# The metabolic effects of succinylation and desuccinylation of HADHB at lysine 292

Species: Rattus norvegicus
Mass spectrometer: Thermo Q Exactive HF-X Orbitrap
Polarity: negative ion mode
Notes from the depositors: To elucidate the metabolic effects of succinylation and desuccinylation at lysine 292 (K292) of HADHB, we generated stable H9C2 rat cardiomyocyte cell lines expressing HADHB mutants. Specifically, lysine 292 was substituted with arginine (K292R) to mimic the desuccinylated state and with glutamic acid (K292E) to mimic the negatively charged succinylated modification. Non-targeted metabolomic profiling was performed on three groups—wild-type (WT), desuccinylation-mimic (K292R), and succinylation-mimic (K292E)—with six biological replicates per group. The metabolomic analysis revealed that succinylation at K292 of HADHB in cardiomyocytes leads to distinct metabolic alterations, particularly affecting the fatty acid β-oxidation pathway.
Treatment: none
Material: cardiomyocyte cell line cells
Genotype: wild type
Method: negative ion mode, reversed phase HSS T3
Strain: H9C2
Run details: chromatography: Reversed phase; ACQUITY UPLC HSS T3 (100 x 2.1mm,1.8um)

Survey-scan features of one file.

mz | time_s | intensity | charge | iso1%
305.068 | 69 | 2.6e7 | - | -
125.000 | 69 | 2.4e7 | - | -
662.101 | 69 | 2.3e7 | - | -
404.051 | 69 | 2.3e7 | - | -
187.000 | 69 | 1.8e7 | - | -
760.081 | 69 | 1.7e7 | - | -
565.044 | 69 | 1.5e7 | - | -
278.043 | 69 | 1.4e7 | - | -
98.955 | 69 | 1.3e7 | - | -
216.043 | 69 | 1.1e7 | - | -
338.987 | 69 | 8.4e6 | - | -
272.089 | 69 | 8.3e6 | - | -
190.017 | 69 | 7.6e6 | - | -
346.054 | 69 | 7.5e6 | - | -
89.023 | 70 | 1.7e9 | 1 | 4
128.034 | 70 | 1.2e9 | 1 | 6
134.046 | 70 | 3.7e8 | 1 | 6
180.066 | 70 | 2.3e8 | 1 | 10
341.039 | 70 | 7.4e7 | 1 | 13
611.145 | 70 | 4.9e7 | 1 | 30
226.011 | 70 | 3.0e7 | - | -
135.030 | 70 | 2.8e7 | - | -
111.019 | 70 | 2.7e7 | - | -
150.041 | 70 | 2.2e7 | - | -
328.059 | 70 | 1.4e7 | - | -
122.024 | 70 | 1.4e7 | - | -
194.038 | 70 | 1.3e7 | - | -
217.119 | 70 | 1.1e7 | - | -
114.026 | 70 | 8.9e6 | - | -
424.135 | 70 | 8.8e6 | - | -
279.039 | 70 | 5.5e8 | 1 | 10
243.061 | 70 | 1.4e8 | 1 | 10
372.103 | 70 | 6.1e7 | 1 | 14
151.025 | 70 | 2.3e7 | - | -
164.011 | 70 | 1.1e7 | - | -
374.157 | 70 | 1.0e7 | - | -
110.023 | 70 | 9.0e6 | - | -
247.994 | 70 | 8.7e6 | - | -
168.046 | 71 | 1.5e8 | 1 | 9
116.070 | 71 | 2.8e7 | 1 | 8
412.115 | 71 | 1.6e7 | - | -
266.022 | 71 | 1.4e7 | - | -
204.022 | 71 | 8.0e6 | - | -
337.043 | 72 | 2.3e7 | - | -
185.993 | 72 | 1.0e7 | - | -
137.130 | 73 | 2.2e8 | 1 | 5
89.030 | 73 | 9.6e6 | - | -
130.086 | 73 | 1.1e9 | 1 | 6
333.092 | 73 | 3.2e7 | 1 | 16
188.045 | 74 | 9.1e6 | - | -
267.074 | 75 | 8.3e7 | 1 | 12
303.051 | 75 | 1.8e7 | - | -
88.039 | 76 | 2.4e7 | 1 | 6
380.061 | 76 | 2.3e7 | 1 | 13
305.068 | 78 | 7.4e6 | - | -
180.066 | 79 | 6.6e7 | 1 | 10
243.061 | 79 | 4.8e7 | - | -
282.084 | 80 | 1.3e8 | 1 | 11
117.018 | 80 | 3.9e7 | 1 | 5
360.069 | 80 | 3.5e7 | 1 | 11
318.060 | 80 | 2.8e7 | 1 | 14
601.149 | 80 | 1.3e7 | 1 | 27
161.044 | 80 | 9.0e6 | - | -
218.103 | 80 | 8.8e6 | - | -
174.022 | 82 | 1.7e7 | 1 | 11
219.076 | 82 | 8.2e6 | 1 | 12
103.039 | 84 | 1.8e7 | - | -
159.029 | 85 | 1.2e7 | - | -
114.055 | 88 | 1.8e7 | - | -
92.927 | 88 | 1.2e7 | - | -
116.971 | 88 | 9.1e6 | - | -
365.135 | 89 | 9.7e6 | 1 | 27
344.075 | 90 | 2.0e7 | 1 | 14
178.972 | 90 | 1.1e7 | - | -
115.039 | 91 | 3.4e8 | 1 | 5
382.137 | 91 | 1.2e7 | 1 | 23
134.046 | 92 | 2.8e8 | 1 | 6
326.109 | 92 | 2.0e8 | 1 | 14
533.185 | 92 | 1.4e7 | 1 | 27
302.064 | 93 | 3.6e8 | 1 | 11
364.067 | 93 | 5.8e7 | 1 | 14
266.090 | 93 | 4.1e7 | 1 | 11
356.119 | 93 | 1.6e7 | - | -
88.039 | 94 | 2.0e7 | - | -
87.008 | 100 | 1.3e7 | - | -
431.169 | 105 | 4.8e7 | 1 | 24
335.065 | 105 | 2.1e7 | 1 | 13
180.066 | 105 | 1.3e7 | - | -
164.071 | 106 | 9.8e8 | 1 | 10
351.133 | 106 | 3.9e7 | 1 | 20
147.044 | 106 | 2.7e7 | - | -
284.030 | 106 | 1.8e7 | 1 | 12
262.048 | 106 | 1.2e7 | 1 | 14
201.124 | 106 | 8.5e6 | 1 | 13
222.030 | 107 | 2.9e7 | 1 | 9
329.149 | 107 | 9.3e6 | 1 | 19
246.074 | 111 | 1.8e7 | - | -
117.055 | 112 | 2.1e7 | 1 | 6
277.059 | 112 | 1.4e7 | 1 | 17
87.008 | 115 | 1.3e7 | - | -
89.023 | 118 | 1.3e8 | - | -
495.102 | 119 | 1.0e7 | 2 | 39
686.138 | 121 | 1.7e7 | 1 | 27
338.062 | 121 | 8.8e6 | 1 | 14
342.566 | 121 | 7.7e6 | 1 | 9
218.103 | 121 | 3.2e8 | 1 | 10
254.080 | 121 | 1.9e7 | 1 | 12
88.039 | 121 | 1.7e7 | - | -
146.081 | 121 | 8.2e6 | - | -
316.080 | 123 | 1.7e7 | 1 | 11
276.061 | 123 | 1.3e7 | - | -
300.107 | 124 | 8.5e6 | 1 | 15
179.038 | 132 | 1.6e7 | - | -
290.117 | 133 | 7.6e6 | 1 | 15
88.039 | 134 | 1.5e7 | - | -
208.114 | 135 | 2.6e8 | 1 | 13
207.107 | 135 | 1.8e7 | - | -
266.071 | 135 | 1.2e7 | 1 | 15
244.089 | 135 | 7.6e6 | 1 | 10
89.023 | 136 | 1.2e8 | - | -
434.184 | 136 | 1.8e7 | 1 | 24
412.203 | 136 | 1.7e7 | 1 | 24
203.082 | 137 | 5.0e8 | 1 | 12
261.041 | 137 | 2.2e7 | 1 | 12
116.050 | 137 | 2.0e7 | - | -
429.154 | 137 | 1.9e7 | 1 | 26
407.173 | 137 | 1.6e7 | 1 | 25
239.059 | 137 | 1.4e7 | 1 | 12
301.058 | 137 | 1.2e7 | - | -
323.041 | 138 | 1.2e7 | 1 | 9
285.085 | 138 | 1.1e7 | 1 | 17
229.154 | 141 | 2.7e7 | 1 | 12
198.032 | 142 | 1.8e8 | 1 | 9
280.035 | 143 | 8.5e6 | 1 | 14
181.049 | 144 | 1.9e7 | - | -
312.999 | 144 | 7.9e6 | 1 | 15
259.129 | 144 | 7.3e6 | - | -
128.017 | 145 | 1.5e7 | - | -
449.184 | 147 | 8.0e6 | - | -
101.023 | 148 | 2.4e7 | - | -
219.562 | 149 | 3.0e7 | 2 | 24
440.130 | 149 | 2.6e7 | 1 | 22
167.019 | 151 | 1.5e7 | - | -
88.039 | 155 | 1.4e7 | - | -
209.989 | 155 | 1.3e7 | 1 | 5
187.013 | 155 | 8.9e6 | - | -
129.055 | 156 | 1.7e9 | 1 | 7
211.058 | 156 | 1.6e7 | - | -
101.060 | 156 | 1.6e7 | - | -
83.024 | 156 | 9.4e6 | - | -
129.043 | 157 | 1.0e7 | - | -
263.139 | 159 | 1.0e7 | 1 | 13
134.046 | 161 | 6.1e7 | 1 | 6
332.059 | 161 | 4.7e7 | 1 | 14
88.039 | 161 | 1.2e7 | - | -
296.082 | 161 | 1.2e7 | 1 | 15
141.015 | 162 | 5.0e7 | 1 | 5
356.101 | 162 | 4.1e7 | 1 | 16
243.171 | 165 | 3.5e7 | 1 | 14
165.017 | 168 | 8.1e6 | 1 | 9
404.147 | 172 | 9.5e6 | 1 | 22
243.171 | 174 | 3.1e7 | - | -
88.039 | 175 | 1.2e7 | - | -
352.130 | 175 | 9.1e6 | 1 | 22
178.050 | 177 | 4.9e7 | 1 | 12
277.155 | 183 | 1.0e7 | 1 | 19
231.069 | 191 | 3.2e7 | 1 | 13
238.108 | 193 | 8.6e6 | 1 | 14
277.155 | 194 | 2.4e7 | 1 | 17
479.194 | 195 | 2.0e7 | 1 | 29
192.066 | 197 | 4.2e7 | 1 | 11
131.071 | 201 | 3.6e7 | 1 | 7
209.045 | 202 | 1.4e7 | 1 | 14
186.113 | 202 | 1.1e7 | 1 | 10
87.008 | 203 | 1.2e7 | - | -
87.008 | 205 | 1.2e7 | - | -
274.111 | 206 | 4.1e7 | 1 | 14
479.194 | 207 | 2.1e7 | 1 | 26
121.028 | 208 | 3.5e7 | 1 | 7
352.104 | 210 | 1.8e7 | - | -
329.095 | 210 | 1.0e7 | 1 | 20
307.112 | 214 | 1.2e9 | 1 | 17
229.134 | 214 | 2.7e8 | 1 | 14
351.101 | 214 | 9.1e7 | - | -
703.207 | 214 | 5.2e7 | 1 | 41
273.125 | 214 | 3.0e7 | 1 | 17
449.077 | 214 | 2.1e7 | 1 | 21
725.190 | 214 | 1.6e7 | 1 | 37
137.071 | 214 | 1.0e7 | - | -
76.777 | 214 | 8.7e6 | - | -
373.083 | 214 | 2.5e7 | 1 | 20
173.081 | 215 | 1.1e7 | - | -
88.039 | 220 | 1.0e7 | - | -
143.070 | 220 | 7.6e6 | - | -
159.101 | 222 | 7.9e6 | 1 | 10
151.039 | 223 | 2.4e7 | 1 | 9
187.006 | 225 | 1.9e7 | 1 | 7
137.023 | 229 | 2.3e7 | 1 | 8
371.060 | 235 | 3.6e7 | 1 | 22
353.048 | 236 | 5.7e8 | 1 | 21
615.228 | 237 | 7.7e6 | 1 | 46
343.087 | 238 | 2.1e7 | 1 | 19
405.087 | 238 | 1.2e7 | 1 | 18
389.116 | 238 | 8.4e6 | 1 | 22
157.086 | 238 | 1.2e7 | - | -
89.023 | 239 | 7.3e7 | - | -
375.031 | 241 | 1.2e7 | 1 | 22
235.000 | 247 | 2.8e8 | 1 | 11
278.989 | 247 | 1.8e8 | 1 | 13
150.001 | 247 | 2.6e7 | 1 | 10
232.984 | 247 | 2.2e7 | 1 | 15
174.997 | 247 | 1.4e7 | - | -
88.039 | 247 | 1.1e7 | - | -
241.072 | 247 | 6.5e7 | 1 | 13
165.040 | 248 | 1.8e8 | - | -
225.062 | 248 | 1.2e8 | - | -
149.009 | 248 | 1.8e7 | - | -
166.039 | 248 | 1.6e7 | - | -
226.061 | 248 | 1.4e7 | - | -
167.037 | 248 | 1.2e7 | - | -
187.096 | 249 | 6.9e7 | 1 | 9
78.958 | 249 | 1.4e7 | - | -
331.133 | 249 | 9.0e6 | - | -
292.108 | 250 | 1.0e7 | 1 | 22
183.102 | 250 | 1.0e7 | 1 | 9
208.064 | 251 | 2.6e7 | 1 | 14
126.060 | 252 | 2.2e9 | 1 | 8
275.111 | 252 | 3.4e7 | 1 | 18
454.109 | 252 | 1.5e7 | - | -
184.018 | 252 | 1.1e7 | - | -
144.044 | 252 | 8.8e6 | - | -
125.053 | 253 | 9.7e7 | - | -
121.028 | 253 | 2.5e8 | 1 | 8
270.079 | 253 | 9.0e6 | 1 | 17
89.023 | 255 | 7.8e7 | - | -
175.096 | 255 | 1.0e7 | 1 | 8
87.008 | 256 | 1.4e7 | - | -
173.117 | 256 | 1.2e7 | 1 | 8
145.086 | 257 | 9.0e6 | - | -
155.070 | 258 | 7.9e6 | - | -
223.028 | 259 | 3.0e7 | - | -
241.038 | 259 | 1.3e7 | 1 | 19
182.988 | 262 | 4.4e7 | 1 | 4
454.109 | 262 | 1.6e7 | 1 | 27
260.060 | 264 | 1.2e7 | 1 | 9
329.191 | 266 | 1.8e7 | 1 | 20
183.102 | 266 | 1.3e7 | 1 | 11
88.039 | 268 | 1.1e7 | - | -
112.985 | 270 | 2.7e7 | 1 | 3
221.081 | 270 | 2.0e7 | 1 | 12
89.023 | 272 | 7.5e7 | - | -
78.958 | 272 | 1.3e7 | - | -
150.001 | 274 | 1.7e9 | 1 | 7
138.019 | 274 | 6.3e7 | 1 | 7
87.008 | 274 | 1.3e7 | - | -
232.004 | 274 | 1.0e7 | 1 | 15
223.028 | 275 | 5.3e7 | - | -
241.038 | 275 | 2.1e7 | 1 | 16
224.028 | 275 | 8.6e6 | - | -
183.102 | 278 | 1.6e7 | 1 | 11
159.102 | 278 | 8.8e6 | 1 | 9
225.112 | 279 | 7.8e6 | 1 | 18
201.113 | 280 | 1.2e7 | 1 | 14
119.034 | 281 | 5.4e7 | 1 | 5
302.143 | 282 | 1.3e7 | 1 | 19
192.048 | 283 | 9.2e7 | 1 | 11
171.102 | 283 | 8.6e7 | 1 | 10
333.092 | 283 | 7.5e7 | 1 | 18
289.101 | 283 | 2.0e7 | 1 | 16
78.958 | 285 | 1.1e7 | - | -
89.023 | 289 | 6.6e7 | - | -
470.141 | 289 | 2.3e7 | 1 | 24
228.160 | 289 | 1.8e7 | 1 | 14
173.117 | 289 | 1.4e7 | 1 | 9
287.140 | 291 | 1.0e7 | 1 | 17
365.117 | 292 | 3.7e7 | 1 | 19
126.144 | 292 | 3.5e8 | 1 | 6
125.138 | 292 | 6.7e7 | - | -
255.232 | 293 | 1.8e7 | - | -
115.075 | 295 | 1.6e7 | 1 | 5
149.060 | 295 | 1.1e7 | 1 | 10
135.044 | 295 | 8.8e6 | 1 | 7
183.004 | 295 | 6.5e7 | 1 | 6
556.230 | 296 | 1.4e7 | 1 | 28
78.958 | 296 | 1.0e7 | - | -
88.039 | 299 | 1.0e7 | - | -
197.118 | 300 | 4.4e7 | 1 | 12
169.086 | 301 | 1.3e7 | 1 | 8
152.034 | 302 | 8.9e6 | - | -
78.958 | 303 | 9.8e6 | - | -
161.059 | 304 | 5.9e7 | 1 | 10
146.036 | 304 | 3.1e7 | 1 | 9
221.081 | 304 | 1.8e7 | 1 | 12
133.065 | 304 | 9.7e6 | 1 | 10
188.951 | 304 | 1.6e7 | 1 | 8
215.129 | 304 | 1.3e7 | 1 | 12
89.023 | 305 | 6.2e7 | - | -
165.978 | 305 | 1.3e7 | 1 | 7
88.039 | 307 | 1.0e7 | - | -
357.063 | 309 | 2.1e7 | 1 | 21
78.958 | 310 | 9.8e6 | - | -
253.144 | 310 | 9.3e6 | 1 | 15
242.176 | 311 | 2.4e8 | 1 | 15
278.153 | 311 | 7.7e6 | 1 | 16
201.113 | 313 | 1.0e7 | 1 | 12
173.117 | 313 | 7.9e6 | 1 | 10
152.034 | 313 | 2.3e7 | 1 | 7
401.086 | 314 | 1.2e7 | 1 | 22
185.118 | 314 | 8.2e6 | 1 | 12
87.008 | 315 | 1.2e7 | - | -
223.028 | 316 | 2.0e7 | - | -
88.039 | 316 | 1.1e7 | - | -
89.023 | 318 | 6.5e7 | - | -
149.060 | 319 | 9.0e7 | 1 | 10
163.075 | 321 | 1.1e8 | 1 | 12
526.223 | 321 | 1.1e7 | - | -
78.958 | 321 | 8.8e6 | - | -
522.196 | 322 | 1.2e7 | 1 | 27
290.140 | 322 | 1.2e7 | 1 | 18
244.136 | 322 | 1.8e7 | 1 | 17
88.039 | 322 | 1.1e7 | - | -
259.097 | 323 | 2.5e7 | 1 | 15
556.216 | 325 | 8.1e6 | 1 | 31
229.143 | 328 | 1.0e7 | 1 | 11
411.306 | 328 | 5.7e7 | 1 | 36
197.020 | 328 | 9.7e6 | 1 | 8
129.091 | 331 | 2.2e7 | 1 | 8
199.097 | 332 | 1.2e7 | 1 | 10
261.112 | 334 | 6.1e7 | 1 | 17
89.023 | 334 | 5.3e7 | - | -
183.102 | 335 | 7.4e7 | 1 | 12
241.144 | 335 | 2.9e7 | 1 | 13
139.111 | 335 | 2.4e7 | 1 | 10
221.081 | 335 | 1.5e7 | 1 | 12
197.154 | 335 | 9.8e6 | 1 | 13
297.047 | 336 | 1.0e7 | - | -
213.149 | 337 | 8.0e6 | 1 | 15
215.129 | 340 | 2.3e7 | 1 | 12
199.133 | 342 | 1.2e7 | 1 | 11
297.047 | 343 | 3.5e7 | 1 | 27
223.028 | 343 | 2.2e7 | 1 | 17
87.008 | 343 | 9.9e6 | - | -
249.113 | 344 | 9.9e6 | 1 | 13
89.023 | 345 | 4.9e7 | - | -
251.128 | 345 | 1.2e7 | 1 | 16
197.118 | 347 | 2.4e7 | 1 | 13
243.160 | 349 | 1.4e7 | 1 | 14
87.008 | 349 | 1.0e7 | - | -
258.152 | 349 | 7.7e6 | 1 | 16
197.020 | 350 | 3.2e7 | 1 | 8
241.144 | 352 | 1.1e7 | - | -
276.159 | 352 | 8.7e6 | 1 | 21
143.107 | 353 | 1.9e7 | - | -
299.080 | 353 | 1.4e7 | - | -
270.207 | 353 | 1.0e7 | - | -
241.040 | 353 | 1.0e7 | - | -
239.059 | 354 | 1.7e9 | 1 | 18
223.027 | 354 | 1.0e9 | 1 | 16
275.036 | 354 | 1.8e7 | - | -
226.024 | 354 | 1.1e7 | - | -
91.021 | 354 | 8.5e6 | - | -
277.033 | 354 | 8.4e6 | - | -
163.075 | 355 | 2.2e7 | 1 | 14
206.117 | 355 | 1.3e7 | - | -
761.579 | 355 | 1.0e7 | - | -
253.144 | 356 | 5.4e7 | 1 | 15
209.154 | 356 | 4.1e7 | 1 | 14
116.928 | 358 | 1.1e8 | - | -
509.284 | 358 | 3.0e7 | 1 | 35
117.928 | 358 | 1.3e7 | - | -
859.600 | 358 | 7.5e6 | 1 | 81
411.306 | 359 | 1.1e9 | 1 | 35
823.622 | 359 | 4.5e8 | 1 | 73
447.280 | 359 | 1.3e8 | 1 | 35
471.325 | 359 | 6.2e7 | 1 | 43
410.300 | 359 | 1.6e7 | - | -
91.513 | 359 | 1.6e7 | - | -
845.596 | 359 | 1.4e7 | 1 | 84
822.609 | 359 | 1.1e7 | - | -
91.624 | 359 | 1.1e7 | - | -
102.825 | 359 | 9.0e6 | - | -
325.201 | 359 | 7.6e6 | - | -
474.300 | 359 | 7.5e6 | 1 | 32
161.059 | 361 | 1.1e7 | - | -
144.110 | 362 | 1.3e9 | 1 | 8
87.008 | 362 | 1.0e7 | - | -
143.107 | 363 | 9.7e7 | - | -
89.023 | 363 | 5.4e7 | - | -
225.149 | 363 | 1.7e7 | - | -
226.113 | 363 | 1.1e7 | 1 | 12
177.092 | 367 | 2.2e7 | 1 | 12
293.175 | 369 | 3.5e7 | 1 | 18
167.106 | 369 | 1.6e7 | 1 | 11
236.105 | 369 | 1.1e7 | 1 | 14
257.176 | 369 | 8.1e6 | 1 | 16
155.107 | 370 | 1.3e7 | 1 | 10
524.299 | 370 | 1.6e7 | 1 | 26
489.213 | 370 | 1.0e7 | 1 | 29
221.102 | 372 | 2.7e7 | 1 | 14
281.125 | 372 | 1.1e7 | 1 | 20
